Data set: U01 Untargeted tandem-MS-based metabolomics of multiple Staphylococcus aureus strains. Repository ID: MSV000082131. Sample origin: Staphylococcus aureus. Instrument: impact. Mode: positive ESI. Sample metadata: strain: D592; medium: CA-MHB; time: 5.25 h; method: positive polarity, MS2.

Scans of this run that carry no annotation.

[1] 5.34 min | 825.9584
peak_mz = 344.183; 583.323; 227.103; 725.420; 230.114; 707.407; 296.198; 199.108; 584.325; 345.186; 331.161; 726.424; 455.263; 626.350; 608.338; 395.265; 197.127; 229.118; 708.402; 342.180; 397.247; 245.125
Abundance = 100; 52; 40; 38; 32; 22; 21; 19; 16; 16; 16; 16; 14; 13; 12; 12; 11; 11; 11; 10; 9; 9

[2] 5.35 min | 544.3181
peak_mz = 229.154; 155.081; 211.107; 201.124; 116.071; 173.126; 348.206; 454.196; 136.075; 233.130; 183.150; 383.228; 127.088; 217.136; 392.231; 110.068; 286.177; 245.132; 261.128; 211.146; 453.209; 461.292
Abundance = 100; 89; 83; 62; 60; 58; 45; 43; 41; 37; 37; 37; 35; 34; 32; 31; 29; 28; 26; 25; 25; 24

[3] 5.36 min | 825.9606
peak_mz = 344.185; 725.423; 583.329; 227.105; 230.117; 707.416; 726.427; 626.355; 296.200; 345.187; 331.165; 584.336; 199.109; 395.269; 455.271; 229.120; 708.413; 197.128; 342.185; 608.348; 496.319; 397.249
Abundance = 100; 50; 47; 35; 26; 25; 21; 21; 20; 19; 19; 16; 15; 14; 13; 13; 11; 11; 10; 10; 9; 9

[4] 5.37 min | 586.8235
peak_mz = 245.118; 120.080; 583.324; 342.181; 229.154; 472.287; 455.262; 199.104; 227.101; 392.178; 244.129; 217.137; 183.149; 584.323; 247.144; 231.123; 263.140; 555.328; 166.087; 211.144; 428.269; 197.127
Abundance = 100; 84; 77; 68; 51; 47; 40; 38; 29; 29; 29; 28; 27; 26; 23; 19; 19; 18; 17; 17; 17; 16

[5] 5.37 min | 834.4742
peak_mz = 344.183; 583.324; 725.419; 230.114; 227.103; 296.198; 707.409; 331.161; 345.185; 199.108; 584.328; 726.423; 626.350; 395.266; 197.127; 397.245; 455.266; 496.315; 708.405; 342.183; 527.282; 169.132
Abundance = 100; 45; 43; 41; 41; 27; 24; 24; 21; 21; 16; 16; 16; 16; 14; 13; 13; 11; 10; 10; 9; 9

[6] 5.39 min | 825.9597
peak_mz = 344.182; 583.324; 227.103; 725.420; 230.113; 296.198; 707.409; 331.161; 199.106; 584.326; 626.351; 455.266; 197.128; 726.423; 345.186; 229.118; 395.265; 342.182; 708.407; 608.343; 472.292; 496.316
Abundance = 100; 54; 45; 42; 35; 27; 23; 21; 21; 18; 18; 17; 17; 16; 16; 15; 13; 12; 12; 10; 10; 9

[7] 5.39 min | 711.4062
peak_mz = 344.182; 227.102; 583.323; 199.107; 397.244; 496.313; 298.177; 229.118; 345.185; 455.264; 342.182; 584.326; 296.197; 247.128; 197.128; 472.291; 497.315; 326.171; 297.189; 555.330; 456.269; 398.246
Abundance = 100; 50; 35; 33; 32; 31; 23; 19; 18; 17; 13; 12; 11; 9; 9; 7; 7; 7; 6; 6; 6; 6

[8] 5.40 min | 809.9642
peak_mz = 360.192; 263.139; 361.197; 638.349; 200.139; 264.145; 229.154; 308.199; 537.303; 228.133; 195.112; 639.353
Abundance = 100; 39; 21; 8; 6; 6; 4; 4; 3; 3; 3; 3

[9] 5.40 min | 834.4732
peak_mz = 344.184; 725.420; 230.116; 583.329; 244.130; 227.105; 296.198; 707.411; 331.164; 345.187; 199.109; 584.333; 626.356; 395.267; 708.410; 197.131; 342.182; 397.252; 455.269; 496.320; 245.128; 726.413
Abundance = 100; 50; 44; 44; 32; 31; 30; 23; 22; 21; 18; 17; 17; 16; 15; 15; 13; 12; 12; 12; 11; 11

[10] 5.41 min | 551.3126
peak_mz = 533.238; 438.162; 229.156; 420.153; 217.133; 251.140; 200.139; 245.128; 197.128; 230.114; 534.241; 213.158; 439.166; 263.140; 183.147; 455.262; 323.103; 505.241; 120.080; 342.182; 227.103; 185.165
Abundance = 100; 91; 90; 72; 54; 49; 43; 41; 40; 40; 39; 33; 33; 32; 32; 32; 29; 29; 28; 28; 26; 26

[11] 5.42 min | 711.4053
peak_mz = 344.182; 227.103; 199.107; 397.245; 583.325; 496.314; 298.177; 229.117; 455.266; 342.181; 345.184; 247.128; 197.129; 584.326; 296.197; 398.248; 427.270; 369.250; 472.294; 245.127; 497.316; 555.330
Abundance = 100; 60; 54; 37; 36; 34; 34; 32; 23; 21; 19; 12; 12; 12; 12; 10; 10; 9; 9; 9; 9; 8

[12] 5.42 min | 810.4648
peak_mz = 360.193; 263.140; 361.196; 638.350; 264.145; 200.140; 308.200; 362.198; 459.262
Abundance = 100; 33; 23; 7; 5; 5; 4; 4; 3

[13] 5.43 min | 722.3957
peak_mz = 344.180; 397.243; 227.101; 298.176; 199.108; 229.151; 197.128; 496.312; 296.196; 345.187; 583.319; 584.327; 342.180; 229.116; 497.311; 230.116; 169.132; 722.389; 398.245; 369.249; 171.112; 455.259
Abundance = 100; 62; 48; 46; 33; 33; 31; 24; 23; 22; 20; 18; 18; 17; 16; 16; 14; 13; 13; 13; 12; 11

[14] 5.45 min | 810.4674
peak_mz = 360.191; 263.138; 361.195; 264.140; 638.344; 200.139; 244.127; 229.155; 308.198; 215.141; 197.128; 362.197; 459.256; 195.112
Abundance = 100; 42; 25; 7; 7; 7; 6; 5; 5; 4; 4; 4; 4; 3

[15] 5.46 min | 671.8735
peak_mz = 296.197; 197.129; 169.132; 344.180; 227.102; 583.320; 229.119; 198.131; 395.266; 199.108; 245.131; 455.266; 217.136; 345.182; 492.316; 584.329; 297.200; 211.143; 342.184; 230.115; 229.149; 213.121
Abundance = 100; 89; 61; 56; 53; 29; 26; 26; 24; 22; 22; 20; 17; 16; 16; 15; 14; 13; 13; 12; 12; 12

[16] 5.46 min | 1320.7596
peak_mz = 1320.760; 926.501; 927.500; 977.582; 583.331; 296.198; 492.324; 926.414; 928.510; 197.126; 395.266; 342.182; 978.585; 1025.552; 849.534; 393.250; 850.538; 454.235; 736.436; 245.116; 555.332; 472.243
Abundance = 100; 52; 33; 28; 25; 13; 12; 12; 11; 11; 9; 9; 9; 9; 7; 7; 7; 7; 6; 6; 6; 6

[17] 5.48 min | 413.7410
peak_mz = 239.175; 211.180; 140.141; 217.133; 240.178; 336.229; 212.186; 249.172; 211.147; 245.127; 234.118; 154.160; 112.115; 155.082; 327.144; 237.163; 120.079; 384.231; 241.185; 118.088; 199.112; 98.094
Abundance = 100; 93; 38; 34; 14; 11; 11; 9; 9; 6; 6; 5; 5; 5; 5; 4; 4; 4; 4; 4; 4; 3

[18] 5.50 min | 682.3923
peak_mz = 360.192; 263.139; 453.249; 340.159; 197.129; 361.194; 226.119; 173.128; 229.154; 169.130; 638.351; 296.198; 653.360; 409.244; 183.152; 211.146; 537.301; 264.148; 115.086; 425.252; 620.340; 167.119
Abundance = 100; 75; 23; 22; 22; 20; 18; 13; 11; 11; 10; 9; 9; 9; 9; 9; 9; 8; 8; 8; 8; 8

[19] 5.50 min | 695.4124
peak_mz = 695.411; 285.195; 138.126; 313.190; 383.228; 229.155; 286.195; 598.362; 215.139; 384.231; 188.143; 183.147; 263.134; 211.145; 337.220; 467.265; 139.127; 155.080; 360.194; 173.127; 342.183; 314.194
Abundance = 100; 77; 37; 37; 35; 33; 17; 14; 13; 12; 11; 9; 9; 7; 7; 7; 7; 7; 6; 6; 6; 6

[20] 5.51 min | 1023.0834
peak_mz = 360.191; 263.139; 361.193; 653.360; 340.162; 453.244; 264.142; 459.259; 635.350; 654.362; 638.358; 425.253
Abundance = 100; 23; 20; 12; 6; 5; 5; 4; 4; 4; 4; 3

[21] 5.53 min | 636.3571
peak_mz = 583.323; 227.103; 166.085; 120.079; 455.263; 245.126; 584.324; 199.108; 171.149; 342.181; 265.155; 326.172; 229.155; 491.247; 486.271; 199.143; 472.291; 226.119; 555.332; 183.148; 195.109; 292.165
Abundance = 100; 71; 49; 48; 47; 40; 36; 31; 30; 28; 26; 24; 23; 20; 18; 17; 17; 16; 15; 14; 14; 14

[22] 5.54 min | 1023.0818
peak_mz = 360.192; 361.195; 263.139; 653.364; 654.364; 453.245; 362.197; 340.161; 638.355; 636.346; 264.144
Abundance = 100; 22; 19; 10; 6; 6; 5; 4; 4; 4; 3

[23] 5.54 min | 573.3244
peak_mz = 229.154; 215.138; 183.149; 110.069; 279.145; 342.180; 461.285; 197.165; 199.110; 348.204; 171.076; 229.119; 392.231; 230.160; 219.078; 227.107; 344.184; 223.155; 245.108; 209.093; 120.081; 268.197
Abundance = 100; 67; 31; 29; 26; 20; 20; 20; 19; 19; 18; 17; 17; 17; 16; 15; 15; 15; 14; 13; 12; 12

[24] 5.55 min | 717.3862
peak_mz = 245.114; 583.321; 409.209; 508.276; 381.213; 310.139; 169.131; 342.183; 455.264; 584.329; 246.115; 410.214; 120.079; 197.127; 427.271; 292.131; 355.166; 509.281; 229.153; 472.289; 480.279; 607.349
Abundance = 100; 52; 50; 33; 30; 27; 21; 20; 18; 17; 15; 12; 11; 10; 10; 10; 9; 8; 7; 7; 7; 7

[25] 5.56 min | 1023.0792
peak_mz = 360.191; 263.138; 361.194; 653.357; 340.163; 245.115; 459.258; 453.250; 638.356; 654.360; 583.319; 264.143; 636.349; 635.348
Abundance = 100; 21; 19; 9; 5; 5; 4; 4; 4; 4; 4; 4; 3; 3

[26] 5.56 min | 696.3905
peak_mz = 245.114; 200.141; 583.326; 342.183; 455.267; 638.351; 246.120; 584.325; 217.135; 228.134; 472.299; 427.270; 195.113; 183.115; 456.275; 537.300; 155.119; 620.346; 355.163; 86.095; 229.153; 201.140
Abundance = 100; 54; 39; 24; 22; 15; 15; 15; 14; 13; 13; 12; 11; 9; 9; 8; 8; 8; 8; 7; 7; 7

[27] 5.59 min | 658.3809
peak_mz = 245.114; 583.323; 342.180; 455.265; 217.131; 308.194; 427.271; 472.291; 246.114; 197.129; 229.155; 584.323; 456.270; 183.147; 195.112; 537.303; 638.345; 355.161; 650.392; 211.141; 486.267; 169.132
Abundance = 100; 35; 26; 17; 16; 15; 12; 12; 12; 11; 10; 10; 10; 9; 9; 8; 8; 7; 7; 7; 7; 7

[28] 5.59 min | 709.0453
peak_mz = 200.140; 633.006; 633.339; 633.672; 245.115; 211.144; 183.149; 155.118; 183.112; 228.137; 229.159; 201.143; 634.014; 246.115; 141.099; 195.112; 537.306; 583.323; 230.113; 308.201; 197.126; 620.341
Abundance = 100; 61; 57; 38; 35; 24; 23; 21; 18; 15; 14; 13; 9; 9; 8; 8; 8; 7; 7; 7; 6; 6

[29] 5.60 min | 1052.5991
peak_mz = 245.113; 827.429; 583.323; 828.435; 941.011; 941.513; 246.116; 584.327; 942.014; 455.265; 200.138; 355.163; 373.170; 638.349; 829.435; 228.133; 865.477; 308.195; 926.491; 1032.605; 472.291; 342.182
Abundance = 100; 36; 27; 19; 18; 15; 10; 9; 8; 8; 7; 7; 7; 7; 6; 5; 5; 5; 5; 5; 5; 4

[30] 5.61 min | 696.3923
peak_mz = 245.113; 200.139; 583.323; 342.181; 638.351; 455.264; 246.116; 228.133; 584.324; 427.269; 308.196; 217.133; 472.294; 183.110; 155.117; 120.080; 195.112; 486.272; 197.128; 409.246; 555.328; 358.211
Abundance = 100; 47; 32; 21; 16; 15; 12; 11; 11; 9; 9; 9; 9; 8; 8; 7; 7; 7; 6; 6; 6; 6

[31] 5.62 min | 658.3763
peak_mz = 245.115; 583.324; 342.181; 217.133; 455.263; 120.080; 183.149; 427.269; 456.266; 229.154; 308.196; 486.272; 638.355; 555.327; 584.328; 246.116; 211.144; 472.292; 167.116; 195.112; 409.248; 296.193
Abundance = 100; 40; 28; 24; 19; 16; 16; 15; 14; 13; 13; 11; 11; 10; 10; 10; 10; 10; 9; 9; 8; 8

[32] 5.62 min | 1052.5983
peak_mz = 245.112; 827.429; 583.324; 828.434; 941.511; 941.009; 246.116; 584.325; 1032.609; 200.139; 355.160; 455.265; 373.170; 829.438; 308.196; 342.180; 942.011; 865.480; 356.156; 638.353; 228.134; 926.492
Abundance = 100; 37; 26; 23; 16; 15; 12; 11; 10; 9; 8; 7; 7; 7; 7; 7; 6; 6; 5; 5; 5; 4

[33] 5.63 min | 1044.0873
peak_mz = 245.115; 583.326; 827.435; 828.440; 246.117; 455.266; 584.332; 342.181; 355.162; 1032.619; 638.351; 472.295; 829.440; 373.174; 865.480; 1033.619; 356.153; 555.328; 682.396; 456.268
Abundance = 100; 33; 30; 19; 12; 9; 9; 9; 7; 7; 6; 6; 5; 5; 4; 4; 4; 3; 3; 3

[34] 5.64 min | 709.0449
peak_mz = 200.139; 633.004; 633.338; 245.115; 229.152; 183.149; 633.665; 183.113; 155.118; 228.134; 211.142; 244.128; 230.115; 197.126; 120.080; 226.117; 634.006; 212.105; 600.981; 141.101; 201.143; 454.242
Abundance = 100; 47; 45; 34; 32; 31; 25; 23; 22; 22; 22; 15; 15; 14; 14; 13; 12; 12; 11; 11; 10; 10

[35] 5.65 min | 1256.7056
peak_mz = 827.427; 245.113; 583.323; 653.361; 828.431; 584.322; 654.365; 829.432; 455.266; 453.246; 635.351; 926.492; 355.161; 1032.608; 246.116; 340.158; 373.170; 636.340; 342.179; 638.348; 1033.601; 682.391
Abundance = 100; 96; 63; 49; 48; 23; 20; 15; 13; 13; 12; 11; 11; 11; 11; 10; 9; 8; 8; 7; 7; 7

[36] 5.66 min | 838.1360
peak_mz = 245.113; 583.324; 653.359; 340.162; 827.427; 821.417; 453.243; 342.181; 455.264; 584.326; 246.117; 638.351; 226.118; 635.351; 828.429; 296.197; 472.293; 537.302; 427.271; 822.419; 197.127; 654.368
Abundance = 100; 35; 18; 16; 15; 15; 14; 14; 13; 13; 12; 11; 8; 7; 6; 6; 6; 6; 6; 6; 6; 5

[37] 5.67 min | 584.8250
peak_mz = 230.115; 303.208; 331.203; 337.226; 183.150; 399.205; 140.143; 245.130; 213.087; 217.132; 304.211; 204.139; 252.134; 155.082; 332.205; 575.329; 365.222; 428.253; 231.119; 240.177; 338.227; 232.118
Abundance = 100; 75; 64; 29; 28; 25; 23; 22; 20; 18; 17; 16; 16; 15; 14; 13; 13; 11; 10; 8; 8; 7

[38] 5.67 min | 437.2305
peak_mz = 172.115; 347.179; 319.184; 212.139; 195.111; 320.186; 205.118; 323.171; 173.119; 200.110; 159.111; 348.177; 188.143; 410.208; 209.125; 227.118; 226.117; 198.125; 84.042; 313.158; 126.056; 124.110
Abundance = 100; 53; 48; 25; 14; 13; 11; 10; 9; 9; 7; 7; 7; 6; 6; 5; 5; 5; 4; 4; 4; 3

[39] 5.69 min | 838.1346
peak_mz = 245.113; 583.323; 340.161; 821.417; 453.243; 455.263; 342.181; 653.362; 638.349; 584.326; 827.428; 226.117; 246.116; 654.363; 472.290; 427.268; 197.128; 828.428; 822.418; 537.302; 296.196; 355.160
Abundance = 100; 31; 16; 15; 14; 14; 14; 13; 11; 11; 10; 10; 9; 7; 7; 7; 7; 6; 6; 5; 5; 5

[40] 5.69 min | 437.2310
peak_mz = 172.115; 319.187; 347.180; 195.113; 320.189; 348.183; 159.112; 173.114; 212.141; 323.171; 205.117; 118.086; 167.116; 295.147; 209.122; 321.186; 200.110; 187.103; 188.145; 213.144; 101.068; 115.085
Abundance = 100; 58; 49; 13; 13; 12; 12; 11; 11; 10; 8; 7; 6; 6; 6; 6; 6; 6; 5; 5; 4; 4

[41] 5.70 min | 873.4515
peak_mz = 527.282; 528.284; 873.450; 347.179; 430.229; 319.184; 428.215; 172.114; 323.172; 344.181; 410.205; 529.288; 226.121
Abundance = 100; 26; 16; 16; 7; 7; 6; 6; 5; 4; 4; 3; 3

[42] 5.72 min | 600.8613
peak_mz = 229.154; 183.148; 155.081; 110.069; 392.227; 230.159; 348.203; 461.285; 251.148; 302.142; 116.070; 195.146; 462.283; 279.147; 370.217; 330.195; 245.123; 263.143; 512.277; 284.139; 230.107; 127.089
Abundance = 100; 17; 16; 14; 13; 12; 10; 10; 9; 8; 6; 6; 6; 6; 5; 5; 5; 5; 5; 5; 4; 4

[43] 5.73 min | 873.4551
peak_mz = 527.282; 344.181; 528.284; 583.315; 245.115; 227.104; 345.186; 873.453; 584.322; 428.216; 347.186; 653.367; 229.147; 197.127; 230.114; 217.130; 620.340; 195.112; 360.191; 472.282; 226.122; 244.128
Abundance = 100; 47; 34; 27; 26; 23; 17; 17; 15; 14; 13; 13; 13; 12; 12; 12; 12; 11; 11; 10; 10; 10

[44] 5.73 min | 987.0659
peak_mz = 245.112; 583.321; 827.426; 246.118; 584.324; 828.432; 455.262; 984.478; 751.435; 342.178; 985.473; 472.291; 456.270; 427.267; 148.059; 229.153; 355.153; 682.387; 344.179; 314.184; 217.132; 752.442
Abundance = 100; 40; 20; 16; 16; 13; 12; 11; 10; 9; 9; 8; 6; 6; 6; 5; 5; 5; 4; 4; 4; 4

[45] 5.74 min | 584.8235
peak_mz = 230.114; 303.207; 331.202; 337.223; 140.142; 183.148; 245.128; 399.201; 213.088; 217.134; 304.211; 332.205; 231.120; 155.079; 252.134; 575.323; 204.138; 365.219; 428.257; 133.058; 156.083; 338.225
Abundance = 100; 60; 44; 23; 18; 18; 17; 16; 15; 14; 14; 12; 12; 11; 10; 10; 9; 9; 7; 7; 5; 5

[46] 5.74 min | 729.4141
peak_mz = 344.182; 200.140; 583.324; 227.102; 199.107; 455.263; 638.350; 584.326; 245.124; 342.181; 472.292; 228.134; 229.120; 197.126; 201.143; 217.132; 308.197; 120.080; 409.248; 343.182; 555.332; 427.271
Abundance = 100; 89; 73; 67; 48; 48; 47; 38; 36; 31; 28; 25; 25; 23; 21; 18; 18; 17; 17; 17; 17; 16

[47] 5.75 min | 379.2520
peak_mz = 178.132; 291.217; 319.210; 206.129; 229.153; 154.156; 179.133; 234.120; 207.123; 320.213; 273.210; 95.063; 223.154; 183.146; 236.110; 225.128; 87.080; 321.242; 107.046; 146.107; 211.146; 331.170
Abundance = 100; 30; 28; 26; 14; 12; 11; 10; 6; 6; 5; 4; 4; 4; 4; 4; 4; 4; 4; 4; 4; 4

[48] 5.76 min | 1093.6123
peak_mz = 344.183; 926.503; 583.325; 927.503; 227.102; 345.186; 472.243; 584.329; 928.506; 865.479; 1032.612; 199.108; 638.352; 229.118; 455.267; 342.182; 1033.611; 454.228; 247.129; 1025.578; 472.288; 585.329
Abundance = 100; 45; 26; 24; 22; 18; 8; 8; 8; 7; 7; 6; 6; 5; 5; 4; 4; 4; 4; 4; 4; 3

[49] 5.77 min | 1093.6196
peak_mz = 344.182; 926.502; 927.500; 583.323; 227.102; 345.185; 584.326; 1032.610; 199.107; 472.242; 928.504; 638.348; 455.264; 229.118; 865.481; 342.181; 454.228; 1033.605; 247.129; 472.288; 1025.574; 326.171
Abundance = 100; 41; 24; 24; 20; 17; 9; 8; 8; 8; 7; 7; 7; 6; 6; 5; 5; 5; 4; 4; 4; 4

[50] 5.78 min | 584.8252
peak_mz = 230.114; 303.207; 331.203; 337.226; 245.131; 183.148; 140.144; 213.087; 217.133; 399.207; 365.223; 332.205; 204.139; 252.132; 155.079; 304.211; 240.170; 575.322; 231.117; 581.348; 224.138; 338.225
Abundance = 100; 52; 46; 24; 23; 20; 20; 16; 15; 14; 13; 13; 12; 12; 12; 9; 8; 7; 7; 6; 6; 6

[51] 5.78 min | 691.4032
peak_mz = 583.323; 344.180; 455.266; 227.101; 342.179; 199.109; 211.144; 183.148; 245.129; 217.135; 584.326; 250.119; 169.133; 472.289; 326.207; 222.122; 555.328; 358.209; 537.299; 427.267; 456.267; 229.116
Abundance = 100; 96; 77; 62; 60; 59; 59; 54; 45; 39; 36; 35; 33; 30; 28; 26; 24; 22; 22; 20; 20; 20

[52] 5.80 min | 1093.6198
peak_mz = 344.182; 926.496; 583.323; 927.500; 227.103; 345.185; 584.328; 472.239; 928.502; 1032.608; 455.264; 638.349; 229.119; 199.109; 865.480; 247.130; 1033.609; 342.181; 454.230; 472.292; 1025.566; 308.197
Abundance = 100; 48; 26; 25; 21; 18; 8; 8; 8; 8; 7; 6; 6; 6; 6; 5; 5; 5; 5; 4; 4; 4

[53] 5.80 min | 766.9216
peak_mz = 409.207; 344.181; 508.275; 583.323; 381.212; 227.103; 310.139; 169.132; 455.263; 584.324; 480.281; 509.279; 607.343; 410.209; 342.180; 345.184; 199.106; 682.391; 296.197; 555.329; 229.118; 382.214
Abundance = 100; 80; 72; 69; 52; 36; 36; 36; 26; 26; 25; 21; 20; 18; 17; 17; 17; 12; 11; 11; 11; 11

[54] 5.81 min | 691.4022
peak_mz = 583.321; 344.180; 227.101; 199.109; 342.181; 455.264; 245.125; 211.144; 584.320; 183.147; 229.120; 472.291; 169.132; 638.355; 358.215; 217.131; 250.119; 427.268; 308.198; 555.329; 537.301; 195.110
Abundance = 100; 83; 82; 57; 52; 51; 47; 44; 39; 31; 29; 28; 23; 22; 22; 21; 20; 20; 20; 19; 18; 18

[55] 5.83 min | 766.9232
peak_mz = 409.208; 344.181; 508.276; 583.323; 381.214; 169.133; 227.103; 310.138; 455.265; 584.323; 480.283; 410.211; 199.108; 607.347; 509.277; 342.182; 345.186; 245.127; 292.130; 229.117; 197.128; 682.392
Abundance = 100; 87; 79; 75; 61; 50; 41; 37; 30; 28; 26; 23; 22; 21; 18; 17; 16; 15; 15; 15; 14; 14

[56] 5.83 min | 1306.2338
peak_mz = 344.182; 926.497; 927.500; 653.363; 583.323; 345.185; 227.103; 654.366; 928.502; 472.242; 1032.607; 584.326; 1025.567; 635.353; 454.234; 453.247; 340.163; 455.264; 636.342; 247.128; 229.117; 1026.570
Abundance = 100; 91; 46; 40; 37; 18; 17; 16; 16; 13; 12; 11; 9; 9; 9; 9; 8; 8; 7; 7; 6; 6

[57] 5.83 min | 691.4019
peak_mz = 344.182; 583.323; 227.104; 584.326; 245.125; 455.266; 199.108; 342.181; 183.148; 427.266; 486.270; 229.118; 211.145; 472.294; 456.268; 638.348; 326.173; 120.079; 358.212; 229.155; 537.303; 217.135
Abundance = 100; 83; 67; 47; 46; 46; 45; 35; 35; 35; 33; 31; 30; 24; 21; 21; 20; 20; 18; 18; 17; 17

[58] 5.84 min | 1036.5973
peak_mz = 344.181; 926.496; 583.323; 227.103; 927.496; 345.185; 584.327; 751.437; 472.240; 199.107; 455.266; 342.182; 247.127; 928.502; 454.228; 472.287; 229.117; 1032.608; 326.169
Abundance = 100; 29; 24; 21; 17; 16; 8; 7; 7; 6; 6; 5; 5; 5; 5; 5; 4; 4; 3

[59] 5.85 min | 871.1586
peak_mz = 344.181; 583.323; 227.102; 653.362; 453.245; 455.265; 199.107; 340.161; 584.325; 345.184; 638.349; 342.183; 229.118; 226.119; 472.293; 654.365; 197.127; 296.196; 247.130; 425.249; 635.351; 427.268
Abundance = 100; 48; 32; 29; 24; 19; 18; 18; 16; 15; 14; 13; 12; 12; 10; 10; 9; 9; 8; 8; 8; 7

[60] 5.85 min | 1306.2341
peak_mz = 344.183; 926.498; 927.503; 653.361; 583.322; 227.103; 345.183; 928.504; 654.361; 455.264; 472.239; 1032.610; 636.346; 584.326; 635.350; 454.232; 1033.625; 453.250; 1025.563; 340.163; 342.184; 638.348
Abundance = 100; 88; 44; 38; 35; 21; 16; 16; 13; 12; 11; 11; 8; 8; 8; 8; 7; 7; 7; 7; 6; 6

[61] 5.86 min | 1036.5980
peak_mz = 344.182; 926.498; 583.323; 227.101; 345.184; 927.504; 584.326; 199.105; 751.431; 455.264; 229.117; 472.240; 342.182; 928.501; 247.126; 454.231; 360.192; 638.349
Abundance = 100; 27; 25; 24; 20; 16; 8; 8; 7; 7; 7; 6; 6; 5; 4; 4; 4; 3

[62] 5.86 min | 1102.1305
peak_mz = 344.181; 926.498; 583.323; 927.498; 227.101; 345.186; 1083.549; 584.325; 991.047; 1084.545; 245.115; 990.541; 1032.606; 472.240; 638.348; 455.266; 229.117; 358.196; 866.470; 991.547; 594.324; 230.110
Abundance = 100; 35; 25; 24; 23; 19; 16; 13; 12; 10; 10; 10; 9; 9; 9; 8; 8; 8; 7; 7; 7; 7

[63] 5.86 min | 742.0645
peak_mz = 229.152; 666.024; 200.140; 666.357; 583.325; 666.688; 344.180; 183.148; 227.102; 245.116; 230.115; 211.144; 201.124; 584.330; 638.343; 86.093; 455.262; 667.023; 308.199; 229.116; 474.737; 326.171
Abundance = 100; 90; 81; 75; 61; 48; 45; 42; 38; 33; 33; 33; 29; 28; 26; 22; 22; 21; 21; 19; 17; 17
